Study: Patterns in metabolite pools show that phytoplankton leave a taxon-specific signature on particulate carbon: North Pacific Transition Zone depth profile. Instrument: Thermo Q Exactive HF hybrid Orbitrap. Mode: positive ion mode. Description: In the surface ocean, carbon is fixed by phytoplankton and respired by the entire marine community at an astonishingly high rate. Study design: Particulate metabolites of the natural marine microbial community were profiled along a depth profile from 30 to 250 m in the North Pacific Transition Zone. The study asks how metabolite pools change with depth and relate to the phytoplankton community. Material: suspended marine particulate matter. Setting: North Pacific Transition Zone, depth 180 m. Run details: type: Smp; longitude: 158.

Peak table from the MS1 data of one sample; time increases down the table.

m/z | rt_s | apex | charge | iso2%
184.108 | 61 | 2.9e4 | - | -
488.844 | 61 | 2.5e4 | - | -
299.160 | 62 | 3.1e4 | - | -
198.113 | 62 | 2.8e4 | - | -
211.108 | 62 | 2.5e4 | - | -
210.124 | 62 | 2.5e4 | - | -
160.915 | 63 | 2.6e4 | - | -
330.264 | 63 | 2.5e4 | - | -
159.113 | 63 | 2.7e4 | - | -
164.107 | 64 | 3.3e4 | - | -
121.076 | 64 | 2.8e4 | - | -
328.202 | 64 | 2.7e4 | - | -
279.019 | 64 | 2.6e4 | - | -
336.147 | 64 | 2.4e4 | - | -
161.071 | 64 | 2.4e4 | - | -
213.094 | 65 | 8.4e4 | - | -
288.144 | 65 | 3.2e4 | - | -
156.138 | 65 | 3.1e4 | - | -
189.002 | 65 | 2.8e4 | - | -
144.081 | 65 | 2.8e4 | - | -
112.059 | 65 | 2.7e4 | - | -
318.170 | 65 | 2.5e4 | - | -
95.086 | 66 | 3.7e4 | - | -
113.084 | 66 | 3.7e4 | - | -
261.121 | 66 | 3.3e4 | - | -
251.985 | 66 | 2.5e4 | - | -
240.171 | 66 | 2.5e4 | - | -
536.165 | 67 | 3.2e4 | - | -
206.129 | 68 | 3.5e4 | - | -
270.279 | 68 | 2.7e4 | - | -
112.062 | 68 | 2.5e4 | - | -
242.223 | 69 | 3.1e4 | - | -
159.092 | 69 | 3.0e4 | - | -
192.138 | 69 | 2.8e4 | - | -
154.086 | 69 | 2.6e4 | - | -
155.093 | 70 | 2.4e4 | - | -
283.165 | 71 | 2.9e4 | - | -
105.034 | 71 | 2.7e4 | - | -
165.139 | 71 | 2.5e4 | - | -
166.117 | 72 | 3.3e4 | - | -
183.161 | 72 | 3.1e4 | - | -
216.086 | 74 | 2.4e4 | - | -
97.065 | 75 | 3.1e4 | - | -
158.081 | 75 | 3.1e4 | - | -
173.129 | 75 | 2.6e4 | - | -
136.062 | 75 | 2.4e4 | - | -
336.326 | 75 | 4.0e4 | - | -
117.091 | 75 | 3.2e4 | - | -
446.865 | 75 | 3.0e4 | - | -
149.931 | 75 | 2.8e4 | - | -
313.044 | 76 | 4.0e4 | - | -
445.274 | 76 | 3.2e4 | - | -
328.202 | 76 | 3.2e4 | - | -
164.071 | 76 | 3.0e4 | - | -
249.123 | 76 | 2.9e4 | - | -
147.931 | 76 | 2.7e4 | - | -
147.092 | 76 | 2.5e4 | - | -
421.233 | 76 | 2.4e4 | - | -
316.285 | 77 | 3.4e4 | - | -
508.007 | 77 | 2.8e4 | - | -
130.061 | 77 | 2.5e4 | - | -
256.166 | 78 | 3.4e4 | - | -
283.165 | 78 | 2.7e4 | - | -
194.093 | 79 | 3.2e4 | - | -
144.081 | 79 | 3.0e4 | - | -
227.550 | 79 | 2.6e4 | - | -
140.107 | 79 | 2.5e4 | - | -
332.186 | 80 | 3.7e4 | - | -
210.124 | 80 | 2.6e4 | - | -
80.027 | 80 | 2.4e4 | - | -
167.107 | 81 | 2.8e4 | - | -
100.051 | 82 | 2.9e4 | - | -
318.900 | 83 | 3.0e4 | - | -
244.264 | 84 | 3.8e4 | - | -
403.594 | 84 | 3.7e4 | - | -
551.129 | 84 | 3.1e4 | - | -
169.109 | 84 | 3.0e4 | - | -
201.113 | 84 | 2.6e4 | - | -
213.114 | 85 | 2.9e4 | - | -
445.585 | 85 | 2.7e4 | - | -
245.150 | 85 | 2.6e4 | - | -
342.218 | 85 | 2.4e4 | - | -
285.030 | 86 | 5.0e4 | - | -
422.184 | 86 | 3.2e4 | - | -
226.108 | 86 | 3.2e4 | - | -
280.169 | 86 | 2.8e4 | - | -
311.020 | 86 | 2.7e4 | - | -
144.077 | 87 | 3.3e4 | - | -
183.113 | 87 | 2.5e4 | - | -
284.295 | 88 | 3.6e4 | - | -
89.060 | 88 | 3.0e4 | - | -
187.098 | 88 | 2.9e4 | - | -
149.107 | 89 | 3.9e4 | - | -
220.133 | 89 | 3.3e4 | - | -
145.097 | 89 | 3.2e4 | - | -
328.842 | 89 | 2.9e4 | - | -
162.066 | 89 | 2.7e4 | - | -
208.108 | 89 | 3.9e4 | - | -
156.138 | 89 | 3.4e4 | - | -
203.129 | 89 | 3.3e4 | - | -
